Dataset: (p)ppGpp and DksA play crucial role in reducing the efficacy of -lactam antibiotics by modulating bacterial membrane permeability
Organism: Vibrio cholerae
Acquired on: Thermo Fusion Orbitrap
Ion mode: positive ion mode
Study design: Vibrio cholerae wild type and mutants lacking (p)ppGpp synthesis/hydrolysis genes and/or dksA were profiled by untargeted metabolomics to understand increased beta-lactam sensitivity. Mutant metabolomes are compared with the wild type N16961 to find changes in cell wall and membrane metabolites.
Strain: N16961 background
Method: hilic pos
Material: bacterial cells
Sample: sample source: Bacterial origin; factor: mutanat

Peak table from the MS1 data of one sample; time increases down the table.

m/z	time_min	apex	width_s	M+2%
158.0965	4.29	6.8e3	152	-
289.2374	4.29	6.0e3	69	-
927.3161	4.29	6.0e3	30	-
158.0812	4.29	5.8e3	11	-
99.0806	4.29	5.4e3	92	-
871.4812	4.29	5.1e3	11	-
931.3104	4.29	5.1e3	27	-
338.3418	4.29	5.1e3	12	-
592.5826	4.29	5.0e3	27	-
322.1803	4.29	4.8e3	34	-
207.1591	4.29	4.8e3	34	-
252.1887	4.32	1.3e4	287	-
836.6461	4.32	1.1e4	34	-
174.1277	4.32	1.1e4	291	-
188.0694	4.32	9.9e3	16	-
116.0529	4.32	9.9e3	165	-
109.0761	4.32	7.7e3	223	-
354.2258	4.32	7.1e3	151	-
513.5723	4.32	7.0e3	48	-
883.4602	4.32	6.5e3	28	-
139.1482	4.32	5.8e3	74	-
81.0449	4.32	5.2e3	82	-
889.4522	4.32	5.1e3	39	-
338.6880	4.35	3.0e4	167	-
202.1438	4.35	2.1e4	37	-
363.7098	4.35	1.3e4	69	-
448.2543	4.35	8.8e3	99	-
634.4183	4.35	8.5e3	35	-
885.4574	4.35	7.6e3	37	-
170.0964	4.35	6.9e3	142	-
664.4575	4.35	6.8e3	147	-
901.4314	4.35	5.9e3	44	-
124.0870	4.35	5.8e3	92	-
484.2542	4.38	4.7e4	177	-
345.7385	4.38	1.0e4	51	-
882.4997	4.38	7.3e3	50	-
685.2036	4.38	7.3e3	90	-
334.3034	4.38	7.2e3	282	-
722.5100	4.38	7.2e3	64	-
847.5930	4.38	6.2e3	37	-
682.4880	4.38	6.2e3	62	-
372.2495	4.38	6.0e3	16	-
262.7580	4.41	4.8e4	167	-
402.2123	4.41	2.9e4	12	-
289.7771	4.41	1.3e4	108	-
437.6425	4.41	9.1e3	58	-
497.5983	4.41	7.8e3	73	-
474.5740	4.41	7.2e3	94	-
131.1179	4.41	6.5e3	28	-
112.0758	4.41	5.2e3	21	-
336.6906	4.44	4.7e4	167	-
260.7609	4.44	4.5e4	167	-
231.1340	4.44	2.7e4	11	-
269.0899	4.44	2.4e4	11	-
289.1871	4.44	1.9e4	11	-
172.0944	4.44	8.2e3	7	-
376.6781	4.44	7.5e3	107	-
116.0165	4.44	6.4e3	186	-
100.0758	4.44	6.3e3	158	-
269.2112	4.44	4.8e3	37	-
690.3798	4.44	4.8e3	23	-
388.3422	4.44	4.6e3	51	-
138.0662	4.47	4.9e4	275	-
410.6233	4.47	2.8e4	55	-
206.0668	4.47	1.2e4	282	-
361.7124	4.47	1.2e4	57	-
263.1391	4.47	8.9e3	19	-
692.3771	4.47	8.8e3	43	-
622.4392	4.47	5.6e3	28	-
587.5050	4.47	5.3e3	18	-
645.4637	4.47	5.0e3	21	-
306.7398	4.47	4.7e3	19	-
236.9153	4.47	4.6e3	25	-
638.4134	4.47	4.5e3	16	-
264.7554	4.50	2.0e4	163	-
488.5507	4.50	1.4e4	44	-
843.5989	4.50	1.3e4	32	-
618.4444	4.50	1.1e4	32	-
602.4707	4.50	9.8e3	27	-
354.2851	4.50	9.6e3	292	-
694.3744	4.50	9.1e3	30	-
696.3716	4.50	6.3e3	16	-
604.4679	4.50	5.8e3	28	-
903.4286	4.50	5.8e3	37	-
710.3481	4.50	5.5e3	12	-
481.8510	4.50	5.5e3	9	-
834.6489	4.50	5.4e3	11	-
708.3509	4.50	5.4e3	14	-
235.1904	4.50	5.3e3	32	-
335.9832	4.50	5.1e3	11	-
493.6037	4.50	4.6e3	35	-
96.9219	4.53	2.1e4	172	-
241.9981	4.53	1.3e4	30	-
178.1339	4.53	1.1e4	19	-
421.6683	4.53	1.0e4	55	-
439.6397	4.53	8.3e3	46	-
435.6452	4.53	7.9e3	43	-
187.1264	4.53	7.3e3	215	-
450.6108	4.53	6.8e3	64	-
423.6657	4.53	6.2e3	99	-
490.5481	4.53	5.9e3	34	-
600.4729	4.53	5.5e3	23	-
976.1277	4.53	5.4e3	21	-
712.3457	4.53	4.9e3	16	-
260.0531	4.56	2.8e4	28	-
721.5069	4.56	1.5e4	76	-
560.4858	4.56	1.3e4	27	-
511.5750	4.56	7.2e3	55	-
315.9307	4.56	7.2e3	25	-
526.5406	4.56	6.5e3	43	-
115.0754	4.56	6.5e3	131	-
632.4211	4.56	6.3e3	37	-
569.5336	4.56	6.3e3	34	-
540.5172	4.56	5.2e3	27	-
392.6520	4.59	1.7e4	105	-
378.6754	4.59	1.2e4	57	-
562.4832	4.59	1.1e4	30	-
333.9858	4.59	9.9e3	30	-
530.5353	4.59	8.5e3	27	-
483.8483	4.59	5.7e3	19	-
427.3784	4.59	5.5e3	114	-
149.0597	4.59	4.8e3	19	-
484.5559	4.62	1.7e4	51	-
204.0867	4.62	1.6e4	41	-
495.6009	4.62	1.0e4	53	-
178.0355	4.62	9.6e3	165	-
244.0792	4.62	9.2e3	27	-
558.4886	4.62	8.6e3	60	-
409.9157	4.62	8.1e3	27	-
365.7072	4.62	8.1e3	97	-
636.4158	4.62	8.0e3	41	-
548.5065	4.62	7.6e3	27	-
456.6026	4.62	7.0e3	46	-
676.4031	4.62	5.8e3	35	-
331.1977	4.62	4.8e3	11	-
180.1019	4.65	2.4e4	32	-
398.1690	4.65	1.6e4	12	-
684.2031	4.65	1.2e4	184	-
620.4416	4.65	1.0e4	37	-
103.0543	4.65	7.8e3	18	-
292.2120	4.65	7.1e3	9	-
300.2017	4.65	6.3e3	85	-
318.0118	4.65	6.0e3	35	-
118.0652	4.65	5.8e3	35	-
208.0137	4.68	1.7e4	34	-
83.0605	4.68	1.6e4	202	-
82.0527	4.68	1.4e4	152	-
407.9184	4.68	9.3e3	25	-
436.1248	4.68	8.8e3	12	-
320.2877	4.68	8.0e3	287	-
222.0972	4.68	8.0e3	37	-
184.0717	4.68	6.1e3	16	-
753.6709	4.68	5.6e3	23	-
326.2538	4.68	5.5e3	19	-
299.9566	4.68	4.8e3	23	-
247.2169	4.71	1.8e4	9	-
153.0407	4.71	1.0e4	12	-
423.0066	4.71	7.8e3	9	-
251.2047	4.71	7.6e3	181	-
198.0873	4.74	6.7e4	11	-
205.0972	4.74	5.8e4	32	-
136.1122	4.74	5.2e4	14	-
380.0135	4.74	2.2e4	23	-
285.0831	4.74	1.9e4	9	-
323.0390	4.74	1.7e4	9	-
297.1810	4.74	1.1e4	25	-
677.7414	4.74	8.9e3	21	-
522.5975	4.74	6.5e3	81	-
219.1339	4.74	6.3e3	16	-
226.1802	4.74	6.2e3	130	-
151.0965	4.74	5.7e3	44	-
286.2377	4.74	4.7e3	11	-
603.8085	4.77	1.2e4	23	-
286.1033	4.77	1.0e4	23	-
460.9624	4.77	9.2e3	12	-
690.5071	4.77	7.3e3	53	-
601.8113	4.77	7.2e3	21	-
192.0397	4.77	7.0e3	25	-
617.7854	4.77	6.7e3	25	-
434.9470	4.77	5.7e3	14	-
664.5180	4.77	5.1e3	9	-
455.9433	4.77	5.1e3	14	-
162.0761	4.80	6.9e4	11	-
188.0706	4.80	2.6e4	30	-
159.0917	4.80	2.6e4	35	-
619.7826	4.80	1.4e4	23	-
300.0939	4.80	9.9e3	25	-
453.9463	4.80	7.3e3	21	-
359.9835	4.80	6.5e3	175	-
424.7488	4.80	5.7e3	12	-
751.6739	4.80	5.0e3	23	-
360.0108	4.83	4.5e4	25	18
184.1332	4.83	4.5e4	9	-
144.0656	4.83	2.1e4	9	-
308.8316	4.83	1.7e4	16	-
501.1693	4.83	1.7e4	9	-
323.0521	4.83	1.7e4	25	-
555.0991	4.83	1.4e4	11	-
382.0109	4.83	9.6e3	19	-
234.8997	4.83	8.5e3	18	-
590.5852	4.83	7.2e3	14	-
350.8164	4.83	6.0e3	14	-
507.8762	4.83	5.7e3	21	-
723.8147	4.83	5.1e3	14	-
194.9457	4.86	6.3e4	14	-
232.9015	4.86	3.6e4	16	-
268.8783	4.86	2.8e4	16	-
216.9276	4.86	2.5e4	18	-
205.1183	4.86	2.2e4	12	-
178.9718	4.86	2.0e4	14	-
364.7928	4.86	1.9e4	12	-
537.2404	4.86	1.4e4	9	-
353.1474	4.86	1.1e4	16	-
198.0074	4.86	9.5e3	14	-
478.0376	4.86	8.8e3	12	-
350.9281	4.86	8.2e3	9	-
334.9542	4.86	8.2e3	7	-
500.0194	4.86	7.4e3	16	-
306.2428	4.86	7.0e3	179	-
514.6555	4.86	6.7e3	11	-
589.9262	4.86	6.4e3	7	-
243.0603	4.86	6.3e3	23	-
649.8819	4.86	6.2e3	9	-
178.1227	4.86	6.2e3	19	-
338.0499	4.86	6.1e3	18	-
254.9016	4.86	6.0e3	12	-
125.1074	4.86	5.9e3	85	-
326.8371	4.86	5.1e3	12	-
338.3419	4.86	4.6e3	19	-
304.2999	4.88	2.8e4	32	-
435.9409	4.88	1.9e4	23	-
268.1041	4.88	1.6e4	27	-
282.0834	4.88	1.3e4	23	-
535.9962	4.88	8.4e3	14	-
283.0912	4.88	8.2e3	19	-
738.5280	4.88	7.8e3	25	-
288.0939	4.88	7.6e3	21	-
196.9438	4.88	7.1e3	12	-
315.1916	4.88	6.8e3	30	-
647.8848	4.88	5.4e3	12	-
755.0088	4.88	5.4e3	18	-
509.8735	4.88	5.3e3	21	-
153.0538	4.88	4.9e3	18	-
433.9434	4.91	3.4e4	23	-
545.8499	4.91	2.7e4	23	-
605.1467	4.91	2.3e4	21	-
543.8527	4.91	1.9e4	25	-
515.9932	4.91	1.2e4	18	-
469.9202	4.91	1.0e4	23	-
531.8735	4.91	9.5e3	23	-
471.9174	4.91	9.1e3	21	-
643.1027	4.91	8.0e3	18	-
272.0991	4.91	6.3e3	25	-
813.7200	4.91	5.9e3	18	-
395.9875	4.94	5.1e4	23	46
414.2153	4.94	3.8e4	11	-
473.2648	4.94	2.3e4	11	-
567.1908	4.94	1.9e4	18	-
547.8472	4.94	1.1e4	25	-
417.9695	4.94	1.1e4	27	-
182.1176	4.94	9.2e3	25	-
615.4039	4.94	8.6e3	12	-
605.8058	4.94	8.5e3	21	-
433.2417	4.94	8.2e3	19	-
679.0795	4.94	7.4e3	18	-
753.0119	4.94	6.6e3	18	-
395.2927	4.94	5.6e3	12	-
306.3004	4.94	4.9e3	50	-
513.9021	4.94	4.9e3	18	-
828.9413	4.94	4.6e3	18	-
627.1286	4.94	4.6e3	14	-
227.0429	4.97	4.3e4	7	-
342.1521	4.97	2.0e4	25	-
529.8759	4.97	1.9e4	25	-
527.8788	4.97	1.7e4	25	-
344.0369	4.97	1.7e4	25	-
285.0961	4.97	1.7e4	25	-
189.0870	4.97	1.6e4	7	-
211.0689	4.97	1.0e4	7	-
320.0393	4.97	1.0e4	21	-
693.7153	4.97	6.8e3	21	-
244.1115	5.00	4.6e4	25	-
324.1322	5.00	1.4e4	7	-
318.8551	5.00	1.1e4	11	-
206.9666	5.00	1.0e4	14	-
260.8965	5.00	1.0e4	14	-
296.8732	5.00	8.4e3	12	-
410.7593	5.00	6.0e3	9	-
679.7385	5.00	5.8e3	23	-
289.2375	5.00	5.1e3	48	-
184.1332	5.03	6.7e4	7	-
222.9406	5.03	2.6e4	14	-
175.0017	5.03	1.5e4	32	-
334.8291	5.03	1.4e4	14	-
244.9226	5.03	8.0e3	16	-
258.1701	5.03	7.2e3	34	-
336.8268	5.03	7.2e3	12	-
239.1867	5.03	6.2e3	7	-
332.3312	5.03	6.1e3	39	-
95.0241	5.03	5.8e3	9	-
123.0918	5.03	5.1e3	46	-
203.1390	5.06	1.3e4	12	-
886.5247	5.06	1.1e4	11	-
146.1176	5.06	1.0e4	21	-
205.0859	5.06	5.8e3	14	-
306.9956	5.09	4.5e4	9	-
396.9022	5.09	3.8e4	9	-
269.0397	5.09	3.0e4	7	-
380.9283	5.09	2.6e4	9	-
470.8347	5.09	2.2e4	9	-
398.8997	5.09	2.2e4	9	-
472.8321	5.09	2.1e4	9	-
324.9677	5.09	1.9e4	9	-
454.8608	5.09	1.8e4	7	-
456.8582	5.09	1.5e4	7	-
544.7676	5.09	1.4e4	7	-
548.7620	5.09	1.1e4	7	-
665.3177	5.09	8.8e3	9	-
532.7881	5.09	8.0e3	7	-
394.7852	5.09	7.5e3	11	-
474.8296	5.09	6.4e3	7	-
696.6270	5.09	5.3e3	7	-
166.1227	5.12	3.5e4	7	-
775.8551	5.12	2.7e4	9	-
754.9259	5.12	1.7e4	9	-
777.8523	5.12	1.7e4	12	-
117.1387	5.12	1.6e4	108	-
546.7647	5.12	1.5e4	9	-
773.8581	5.12	1.5e4	16	-
779.8495	5.12	1.4e4	9	-
803.7373	5.12	1.2e4	16	-
756.9230	5.12	1.2e4	11	-
821.7084	5.12	1.2e4	14	-
530.7909	5.12	1.2e4	7	-
752.9289	5.12	1.2e4	12	-
528.7935	5.12	1.1e4	9	-
800.7788	5.12	1.0e4	16	-
780.8105	5.12	9.6e3	25	-
799.7430	5.12	8.2e3	27	-
86.0602	5.12	6.4e3	27	-
548.5066	5.12	6.3e3	16	-
847.5931	5.12	6.1e3	34	-
293.1748	5.12	6.0e3	216	-
300.1919	5.12	5.8e3	25	-
863.5674	5.12	5.1e3	18	-
316.3092	5.15	1.9e4	5	-
122.0965	5.15	9.3e3	21	-
192.1747	5.15	7.4e3	87	-
862.5310	5.15	5.5e3	21	-
186.8283	5.18	2.3e4	167	-
115.0867	5.18	1.8e4	11	-
100.1122	5.18	1.5e4	9	-
340.6855	5.18	1.3e4	44	-
398.6440	5.18	1.1e4	57	-
778.8134	5.18	1.1e4	14	-
380.6726	5.18	1.1e4	50	-
842.6377	5.18	9.2e3	19	-
866.5253	5.18	8.8e3	32	-
845.5961	5.18	8.2e3	25	-
482.5587	5.18	8.2e3	57	-
864.5279	5.18	7.7e3	32	-
868.5228	5.18	7.3e3	11	-
448.2543	5.18	6.2e3	25	-
306.7399	5.18	6.1e3	52	-
430.6171	5.18	5.8e3	37	-
356.6846	5.18	4.7e3	11	-
248.1857	5.18	4.7e3	18	-
144.1020	5.21	3.4e4	16	-
468.5819	5.21	2.5e4	59	-
486.5532	5.21	2.0e4	52	-
528.5378	5.21	1.1e4	16	-
225.1962	5.21	1.0e4	137	-
342.0868	5.21	9.8e3	11	-
189.8900	5.21	9.5e3	52	-
170.1288	5.21	6.7e3	71	-
296.7287	5.21	5.7e3	37	-
678.3999	5.21	5.5e3	12	-
522.5209	5.21	5.4e3	34	-
490.5480	5.21	5.4e3	41	-
880.5026	5.21	4.9e3	9	-
906.3868	5.21	4.6e3	20	-
219.1340	5.24	3.2e4	14	-
159.1128	5.24	2.8e4	7	-
318.7196	5.24	2.3e4	66	-
454.6051	5.24	1.6e4	25	-
226.1914	5.24	1.3e4	12	-
414.6181	5.24	1.2e4	37	-
292.9937	5.24	1.1e4	12	-
134.1176	5.24	1.0e4	12	-
472.3496	5.24	9.0e3	7	-
602.4706	5.24	9.0e3	20	-
526.5405	5.24	8.8e3	43	-
382.6700	5.24	5.9e3	12	-
191.8871	5.24	5.7e3	11	-
362.9740	5.24	5.5e3	34	-
564.4805	5.24	5.1e3	12	-
227.1754	5.24	5.0e3	16	-
676.4032	5.24	5.0e3	9	-
144.1384	5.24	4.7e3	9	-
366.9263	5.24	4.7e3	11	-
